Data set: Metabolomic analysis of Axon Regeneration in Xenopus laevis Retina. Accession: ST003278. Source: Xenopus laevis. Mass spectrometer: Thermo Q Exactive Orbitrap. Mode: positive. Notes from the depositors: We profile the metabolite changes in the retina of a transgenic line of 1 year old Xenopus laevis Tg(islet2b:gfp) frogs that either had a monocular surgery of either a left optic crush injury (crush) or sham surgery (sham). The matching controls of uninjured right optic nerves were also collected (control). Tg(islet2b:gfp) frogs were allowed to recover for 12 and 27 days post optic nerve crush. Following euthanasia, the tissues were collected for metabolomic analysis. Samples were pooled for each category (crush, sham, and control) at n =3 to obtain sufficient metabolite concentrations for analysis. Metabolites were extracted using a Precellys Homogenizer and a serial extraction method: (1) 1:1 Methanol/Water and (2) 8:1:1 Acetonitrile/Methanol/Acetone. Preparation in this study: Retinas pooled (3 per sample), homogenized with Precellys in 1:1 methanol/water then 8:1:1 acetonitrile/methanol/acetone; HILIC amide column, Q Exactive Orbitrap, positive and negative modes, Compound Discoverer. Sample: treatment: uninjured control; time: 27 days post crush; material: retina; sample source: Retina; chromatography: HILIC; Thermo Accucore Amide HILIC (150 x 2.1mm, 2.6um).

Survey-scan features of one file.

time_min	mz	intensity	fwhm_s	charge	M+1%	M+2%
1.01	549.3386	4.8e5	6	1	28	-
1.01	125.1073	4.8e5	6	-	-	-
1.01	533.3438	4.8e5	6	1	11	-
1.01	509.2866	4.8e5	4	-	-	-
1.01	542.4250	4.8e5	6	1	38	-
1.01	279.0834	4.8e5	4	-	-	-
1.01	518.3099	4.8e5	4	1	37	-
1.01	296.2941	4.6e5	4	-	-	-
1.01	571.2995	4.6e5	6	1	35	45
1.01	277.1043	4.6e5	4	-	-	-
1.01	461.2863	4.6e5	6	-	-	-
1.01	476.3055	4.5e5	6	-	-	-
1.01	146.9801	4.5e5	4	-	-	-
1.01	141.1384	4.5e5	4	-	-	-
1.01	563.3544	4.4e5	6	-	-	-
1.01	576.4083	4.3e5	6	1	47	-
1.01	615.3258	4.3e5	4	1	23	-
1.01	566.3441	4.2e5	6	-	-	-
1.01	577.3702	4.2e5	6	1	28	-
1.01	547.3804	4.2e5	6	1	38	-
1.01	575.4115	4.2e5	6	-	-	-
1.01	532.3818	4.2e5	6	1	25	-
1.01	561.3965	4.2e5	4	-	-	-
1.01	459.3073	4.2e5	4	1	43	-
1.01	357.2601	4.1e5	6	-	-	-
1.01	348.3252	4.1e5	4	-	-	-
1.01	396.3311	4.0e5	6	-	-	-
1.01	421.2315	3.9e5	6	-	-	-
1.01	625.3910	3.8e5	4	1	36	-
1.01	465.2604	3.8e5	4	-	-	-
1.01	371.0914	3.8e5	6	-	-	-
1.01	556.4407	3.8e5	6	-	-	-
1.01	659.5820	3.8e5	6	1	34	-
1.01	150.1275	3.7e5	4	-	-	-
1.01	242.2837	3.7e5	4	-	-	-
1.01	139.1228	3.7e5	6	-	-	-
1.01	719.3519	3.7e5	4	1	53	-
1.01	867.5239	3.5e5	4	1	56	-
1.01	164.0398	3.5e5	4	-	-	-
1.01	610.3702	3.4e5	6	1	53	40
1.01	635.4116	3.4e5	6	-	-	-
1.01	366.3206	3.3e5	6	-	-	-
1.01	488.3556	3.3e5	6	-	-	-
1.01	654.3964	3.3e5	6	1	52	-
1.01	366.2915	3.2e5	4	-	-	-
1.01	439.2212	3.2e5	4	-	-	-
1.01	533.3648	3.2e5	6	-	-	-
1.01	541.2609	3.1e5	6	-	-	-
1.01	621.3962	3.1e5	6	-	-	-
1.01	607.3804	3.1e5	6	1	47	-
1.01	481.2609	3.1e5	6	-	-	-
1.01	414.3357	3.0e5	6	-	-	-
1.01	500.2996	3.0e5	6	-	-	-
1.01	659.3518	3.0e5	6	-	-	-
1.01	331.2082	2.9e5	6	-	-	-
1.01	327.0724	2.9e5	6	-	-	-
1.01	188.1642	2.9e5	4	-	-	-
1.01	368.4243	2.9e5	4	-	-	-
1.01	308.0269	2.9e5	6	-	-	-
1.01	614.4824	2.9e5	7	1	46	-
1.01	380.3362	2.9e5	6	-	-	-
1.01	698.4224	2.8e5	4	1	38	-
1.01	572.4357	2.8e5	6	-	-	-
1.01	313.3205	2.8e5	4	-	-	-
1.01	368.3514	2.8e5	6	-	-	-
1.01	527.3106	2.8e5	4	-	-	-
1.01	220.0899	2.8e5	7	-	-	-
1.01	499.2212	2.7e5	4	-	-	-
1.01	268.2112	2.7e5	7	-	-	-
1.01	123.0791	2.7e5	6	-	-	-
1.01	405.2602	2.7e5	6	-	-	-
1.01	302.2835	2.7e5	6	-	-	-
1.01	679.4374	2.7e5	4	-	-	-
1.01	140.0680	2.7e5	4	-	-	-
1.01	564.3579	2.7e5	6	-	-	-
1.01	233.0781	2.6e5	4	-	-	-
1.01	522.3183	2.6e5	6	1	47	-
1.01	415.2811	2.6e5	4	-	-	-
1.01	444.3301	2.6e5	6	-	-	-
1.01	591.4063	2.6e5	6	-	-	-
1.01	127.1229	2.6e5	4	-	-	-
1.01	773.4431	2.6e5	4	-	-	-
1.01	195.1224	2.6e5	4	-	-	-
1.01	763.3781	2.5e5	4	-	-	-
1.01	449.3475	2.5e5	4	-	-	-
1.01	417.2603	2.5e5	6	-	-	-
1.01	352.3048	2.5e5	6	-	-	-
1.01	81.0452	2.5e5	6	-	-	-
1.01	729.4171	2.5e5	6	-	-	-
1.01	387.0862	2.4e5	6	-	-	-
1.01	121.9744	2.4e5	6	-	-	-
1.01	193.1810	2.4e5	4	-	-	-
1.01	95.0607	2.3e5	6	-	-	-
1.01	478.2921	2.3e5	4	-	-	-
1.01	473.2505	2.3e5	6	-	-	-
1.01	669.4169	2.3e5	4	-	-	-
1.01	340.3202	2.3e5	6	-	-	-
1.01	285.2894	2.3e5	8	-	-	-
1.01	158.1537	2.3e5	4	-	-	-
1.01	703.3782	2.2e5	4	-	-	-
1.01	391.1926	2.2e5	6	-	-	-
1.01	593.3646	2.2e5	6	-	-	-
1.01	212.1488	2.2e5	6	-	-	-
1.01	129.1385	2.2e5	7	-	-	-
1.01	619.4378	2.2e5	6	-	-	-
1.01	374.3408	2.2e5	6	-	-	-
1.01	121.0163	2.2e5	4	-	-	-
1.01	600.4668	2.1e5	6	-	-	-
1.01	91.0545	2.1e5	4	-	-	-
1.01	338.2600	2.1e5	7	-	-	-
1.01	330.3147	2.1e5	6	-	-	-
1.01	277.0823	2.1e5	4	-	-	-
1.01	174.1486	2.1e5	4	-	-	-
1.01	299.3054	2.1e5	4	-	-	-
1.01	577.3907	2.1e5	4	-	-	-
1.01	405.0522	2.1e5	4	-	-	-
1.01	680.4784	2.1e5	6	-	-	-
1.01	166.0861	2.1e5	6	-	-	-
1.01	698.5339	2.1e5	4	-	-	-
1.01	90.9770	2.0e5	6	-	-	-
1.01	245.1101	2.0e5	8	-	-	-
1.01	172.1692	2.0e5	7	-	-	-
1.01	206.0784	2.0e5	7	-	-	-
1.01	708.4875	2.0e5	6	-	-	-
1.01	525.2869	1.9e5	5	-	-	-
1.01	186.1849	1.9e5	4	-	-	-
1.01	106.0653	1.9e5	4	-	-	-
1.01	713.4435	1.9e5	7	-	-	-
1.01	114.0663	1.9e5	4	-	-	-
1.06	424.3622	3.4e5	6	-	-	-
1.06	432.2789	3.4e5	6	-	-	-
1.06	528.4092	3.3e5	7	1	31	-
1.06	208.1175	3.3e5	5	-	-	-
1.06	284.3223	3.0e5	8	-	-	-
1.06	586.4510	2.7e5	7	1	31	-
1.06	664.4612	2.2e5	7	-	-	-
1.06	445.2917	2.0e5	6	-	-	-
1.06	630.4772	2.0e5	8	-	-	-
1.06	547.2787	1.9e5	7	-	-	-
1.13	79.9902	1.2e6	3	-	-	-
1.13	83.0608	1.0e6	3	-	-	-
1.13	105.1105	1.0e6	4	-	-	-
1.22	577.3702	5.8e5	3	1	36	-
1.22	330.3148	3.9e5	3	-	-	-
1.22	299.3052	3.9e5	4	-	-	-
1.22	541.2612	3.5e5	3	-	-	-
1.22	665.4222	3.1e5	5	-	-	-
1.22	308.0272	2.6e5	4	-	-	-
1.22	527.3108	2.5e5	3	-	-	-
1.22	457.3488	2.4e5	7	-	-	-
1.22	228.1015	2.2e5	4	-	-	-
1.22	148.9932	2.0e5	9	-	-	-
1.23	483.1646	2.3e6	4	1	33	-
1.23	460.2684	2.2e6	3	1	27	-
1.23	388.2533	2.2e6	4	1	17	-
1.23	300.2011	2.0e6	4	1	11	-
1.23	349.1826	2.0e6	4	1	16	-
1.23	443.3334	2.0e6	3	1	15	-
1.23	421.3164	1.9e6	4	1	19	-
1.23	482.4042	1.9e6	4	1	24	-
1.23	526.4304	1.9e6	4	1	37	-
1.23	487.3595	1.9e6	3	-	-	-
1.23	123.0553	1.9e6	4	-	-	-
1.23	459.3282	1.9e6	4	1	35	-
1.23	344.2272	1.9e6	4	1	14	-
1.23	498.3991	1.8e6	4	1	30	-
1.23	179.0635	1.7e6	3	-	-	-
1.23	453.1665	1.7e6	3	1	28	-
1.23	318.2915	1.7e6	4	1	16	35
1.23	454.3729	1.7e6	4	1	21	-
1.23	398.2406	1.7e6	3	1	20	-
1.23	203.1752	1.7e6	3	-	-	-
1.23	542.4252	1.6e6	4	1	29	-
1.23	429.3720	1.6e6	4	1	24	-
1.23	570.4565	1.6e6	4	1	30	-
1.23	277.1135	1.6e6	3	1	21	-
1.23	576.4090	1.6e6	4	1	32	-
1.23	299.1207	1.6e6	3	1	18	-
1.23	393.2086	1.5e6	4	1	12	-
1.23	415.3022	1.5e6	3	1	18	-
1.23	118.1228	1.5e6	3	-	-	-
1.23	132.1019	1.5e6	3	-	-	-
1.23	484.3835	1.4e6	4	1	23	-
1.23	556.4409	1.4e6	4	1	31	-
1.23	432.2795	1.4e6	4	1	23	-
1.23	346.3097	1.3e6	4	1	37	-
1.23	473.3439	1.3e6	4	1	23	-
1.23	440.3574	1.3e6	4	1	23	-
1.23	256.1749	1.3e6	4	-	-	-
1.23	512.4148	1.3e6	4	1	37	-
1.23	610.3704	1.3e6	4	1	33	25
1.23	476.3057	1.3e6	4	1	27	-
1.23	532.3825	1.3e6	4	1	28	-
1.23	586.4514	1.3e6	4	1	29	-
1.23	445.3127	1.3e6	3	1	27	-
1.23	493.3125	1.3e6	4	1	26	-
1.23	528.4097	1.3e6	4	1	25	-
1.23	144.9820	1.2e6	3	-	-	-
1.23	219.0947	1.2e6	3	-	-	-
1.23	437.1927	1.2e6	3	1	23	-
1.23	321.1304	1.2e6	4	1	20	-
1.23	566.3444	1.2e6	4	1	35	36
1.23	468.3886	1.2e6	4	1	27	-
1.23	597.3388	1.2e6	3	1	29	-
1.23	155.1443	1.2e6	3	-	-	-
1.23	531.3857	1.2e6	4	-	-	-
1.23	620.4353	1.2e6	4	1	41	-
1.23	409.1827	1.1e6	3	1	17	-
1.23	401.2866	1.1e6	3	1	19	-
1.23	365.1565	1.1e6	4	-	-	-
1.23	438.3781	1.1e6	4	1	25	-
1.23	337.1457	1.1e6	4	1	22	13
1.23	503.3544	1.1e6	4	1	21	-
1.23	118.0864	1.1e6	3	-	-	-
1.23	631.2999	1.1e6	3	1	25	33
1.23	173.1071	1.0e6	3	-	-	-
1.23	527.2737	1.0e6	3	1	24	26
1.23	326.3775	1.0e6	4	-	-	-
1.23	488.3563	1.0e6	4	1	24	-
1.23	132.0031	1.0e6	3	-	-	-
1.23	342.3360	1.0e6	3	-	-	-
1.23	614.4827	9.9e5	4	1	46	-
1.23	429.3179	9.9e5	3	1	27	-
1.23	399.3073	9.8e5	3	-	-	-
1.23	318.2785	9.7e5	3	1	32	-
1.23	553.3126	9.6e5	3	1	29	-
1.23	228.2682	9.5e5	3	-	-	-
1.23	641.3649	9.5e5	3	1	34	-
1.23	125.1073	9.4e5	4	-	-	-
1.23	520.3319	9.4e5	4	1	32	-
1.23	410.3467	9.3e5	4	1	25	-
1.23	342.1011	9.3e5	4	1	23	-
1.23	600.4670	9.2e5	4	1	32	-
1.23	537.3387	9.2e5	3	1	27	-
1.23	119.1180	9.1e5	3	-	-	-
1.23	654.3966	9.0e5	4	1	32	22
1.23	437.2349	8.9e5	4	1	18	-
1.23	479.3583	8.9e5	3	1	37	-
1.23	371.0915	8.9e5	3	-	-	-
1.23	489.3389	8.8e5	3	1	26	-
1.23	449.2864	8.7e5	3	1	28	-
1.23	424.3623	8.7e5	4	-	-	-
1.23	81.0453	8.5e5	4	-	-	-
1.23	277.1043	8.5e5	4	-	-	-
1.23	314.3046	8.4e5	4	-	-	-
1.23	547.3596	8.4e5	3	1	32	-
1.23	453.2087	8.3e5	4	-	-	-
1.23	95.0608	8.3e5	4	-	-	-
1.23	572.4358	8.2e5	4	1	30	-
1.23	517.3701	8.2e5	3	1	41	-
1.23	212.1489	8.2e5	4	-	-	-
1.23	575.4118	8.1e5	4	-	-	-
1.23	461.3477	8.0e5	3	-	-	-
1.23	587.2735	7.9e5	3	1	32	51
1.23	483.2475	7.8e5	3	1	38	28
1.23	394.3520	7.8e5	3	1	24	-
1.23	664.4616	7.7e5	4	1	36	-
1.23	630.4775	7.7e5	4	-	-	-
1.23	296.2942	7.6e5	3	-	-	-
1.23	208.1177	7.6e5	3	-	-	-
1.23	522.3183	7.6e5	4	1	33	26
1.23	123.0792	7.5e5	4	-	-	-
1.23	242.2838	7.4e5	4	-	-	-
1.23	519.3284	7.4e5	3	-	-	-
1.23	475.3024	7.3e5	3	-	-	-
1.23	503.3334	7.3e5	3	1	37	-
1.23	324.1505	7.3e5	3	-	-	-
1.23	153.1384	7.2e5	3	-	-	-
1.23	116.1071	7.2e5	3	-	-	-
1.23	581.3648	7.1e5	4	1	34	-
1.23	139.1228	7.1e5	4	-	-	-
1.23	160.1330	7.0e5	3	-	-	-
1.23	698.4229	7.0e5	4	1	37	19
1.23	509.2865	7.0e5	3	1	23	-
1.23	396.3312	7.0e5	4	1	32	-
1.23	457.2763	7.0e5	3	-	-	-
1.23	708.4878	7.0e5	4	1	37	-
1.23	461.2863	6.9e5	3	-	-	-
1.23	533.3441	6.9e5	3	-	-	-
1.23	371.2760	6.9e5	3	-	-	-
1.23	516.2944	6.9e5	3	-	-	-
1.23	220.0900	6.8e5	3	-	-	-
1.23	591.3858	6.8e5	3	-	-	-
1.23	270.2786	6.7e5	4	-	-	-
1.23	473.2638	6.7e5	3	-	-	-
1.23	675.3261	6.7e5	3	1	48	40
1.23	625.3911	6.7e5	4	1	21	-
1.23	477.3427	6.7e5	3	-	-	-
1.23	505.3127	6.6e5	3	-	-	-
1.23	564.3581	6.6e5	4	-	-	-
1.23	273.1667	6.6e5	4	-	-	-
1.23	313.3206	6.6e5	3	-	-	-
1.23	385.2917	6.6e5	4	-	-	-
1.23	571.2996	6.5e5	4	1	41	35
1.23	616.4620	6.5e5	4	1	30	-
1.23	141.1384	6.5e5	4	-	-	-
1.23	414.3359	6.5e5	3	-	-	-
1.23	195.1225	6.4e5	4	-	-	-
1.23	563.3546	6.4e5	3	-	-	-
1.23	312.2890	6.4e5	4	-	-	-
1.23	146.9801	6.3e5	4	-	-	-
1.23	414.2145	6.3e5	3	-	-	-
1.23	547.3804	6.3e5	4	1	28	-
1.23	301.0747	6.3e5	4	-	-	-
1.23	220.0794	6.3e5	3	-	-	-
1.23	301.2156	6.1e5	4	-	-	-
1.23	685.3913	6.1e5	3	1	40	-
1.23	452.3210	6.1e5	4	-	-	-
1.23	399.2499	6.0e5	3	-	-	-
1.23	658.5088	6.0e5	4	1	37	-
1.23	533.3649	6.0e5	4	1	31	-
1.23	387.0864	5.9e5	4	-	-	-
1.23	327.0727	5.8e5	4	-	-	-
1.23	635.4119	5.8e5	3	-	-	-
1.23	607.3807	5.7e5	3	-	-	-
1.23	497.2347	5.6e5	3	-	-	-
1.23	333.1877	5.6e5	4	-	-	-
1.23	549.3390	5.5e5	3	-	-	-
1.23	348.3254	5.5e5	3	-	-	-
1.23	366.3207	5.3e5	4	-	-	-
1.23	518.3099	5.3e5	3	-	-	-
1.23	233.0782	5.3e5	4	-	-	-
1.23	372.2584	5.2e5	4	-	-	-
1.23	543.2475	5.2e5	3	-	-	-
1.23	615.3260	5.2e5	4	1	36	-
1.23	674.5036	5.2e5	4	1	44	-
1.23	319.1721	5.1e5	4	-	-	-
1.23	481.2608	5.1e5	4	-	-	-
1.23	368.3516	5.0e5	3	-	-	-
1.23	719.3521	5.0e5	3	1	37	-
1.23	380.3362	4.8e5	4	-	-	-
1.23	561.3963	4.8e5	4	1	31	-
1.23	489.3179	4.8e5	3	-	-	-
1.23	547.2792	4.7e5	3	1	49	-
1.23	659.5821	4.7e5	4	1	36	-
1.23	366.2914	4.7e5	3	-	-	-
1.23	431.2760	4.7e5	3	-	-	-
1.23	644.4929	4.6e5	4	1	44	-
1.23	268.2113	4.6e5	4	-	-	-
1.23	285.3275	4.6e5	4	-	-	-
1.23	328.2322	4.6e5	4	-	-	-
1.23	285.2896	4.5e5	4	-	-	-
1.23	459.3074	4.5e5	3	1	34	-
1.23	478.2922	4.5e5	4	-	-	-
1.23	608.3841	4.4e5	4	-	-	-
1.23	411.1613	4.4e5	3	-	-	-
1.23	742.4492	4.4e5	4	1	31	-
1.23	444.3302	4.4e5	4	-	-	-
1.23	221.0739	4.4e5	4	-	-	-
1.23	357.2603	4.4e5	3	-	-	-
1.23	605.4220	4.4e5	4	-	-	-
1.23	271.2739	4.3e5	4	-	-	-
1.23	164.0398	4.3e5	3	-	-	-
1.23	121.9745	4.3e5	4	-	-	-
1.23	231.1269	4.3e5	4	-	-	-
1.23	100.1124	4.2e5	4	-	-	-
1.23	659.3519	4.1e5	4	-	-	-
1.23	352.3051	4.1e5	4	-	-	-
1.23	621.3963	4.0e5	3	-	-	-
1.23	679.4380	4.0e5	3	-	-	-
1.23	434.3116	4.0e5	4	1	13	-
1.23	182.1901	4.0e5	4	-	-	-
1.23	374.3409	3.9e5	3	-	-	-
1.23	702.5348	3.9e5	4	1	15	-
1.23	331.2083	3.8e5	3	-	-	-
1.23	340.3204	3.8e5	4	-	-	-
1.23	577.3908	3.8e5	4	-	-	-
1.23	660.4878	3.8e5	4	-	-	-
1.23	619.4380	3.7e5	4	-	-	-
1.23	746.5616	3.7e5	4	-	-	-
1.23	591.4062	3.7e5	4	-	-	-
1.23	763.3783	3.7e5	3	-	-	-
1.23	377.2138	3.7e5	4	-	-	-
1.23	540.4246	3.7e5	4	-	-	-
1.23	729.4173	3.6e5	3	-	-	-
1.23	239.1484	3.6e5	4	-	-	-
1.23	368.4244	3.6e5	4	-	-	-
1.23	150.1275	3.6e5	4	-	-	-
1.23	140.0680	3.5e5	3	-	-	-
1.23	338.2601	3.5e5	4	-	-	-
1.23	405.2604	3.5e5	3	-	-	-
1.23	499.2212	3.5e5	3	-	-	-
1.23	421.2321	3.5e5	4	-	-	-
1.23	669.4172	3.4e5	4	-	-	-
1.23	245.1103	3.4e5	6	-	-	-
1.23	786.4754	3.4e5	4	-	-	-
1.23	500.2997	3.4e5	4	-	-	-
1.23	196.2056	3.4e5	4	-	-	-
1.23	391.1928	3.3e5	3	-	-	-
1.23	129.1386	3.3e5	6	-	-	-
1.23	90.9771	3.3e5	4	-	-	-
1.23	272.2942	3.3e5	4	-	-	-
1.23	688.5194	3.3e5	4	-	-	-
1.23	127.1230	3.3e5	3	-	-	-
1.23	593.3649	3.2e5	3	-	-	-
1.23	773.4435	3.2e5	4	-	-	-
1.23	391.2293	3.2e5	4	-	-	-
1.23	439.2211	3.2e5	4	-	-	-
1.23	525.2871	3.2e5	4	-	-	-
1.23	698.5341	3.2e5	4	-	-	-
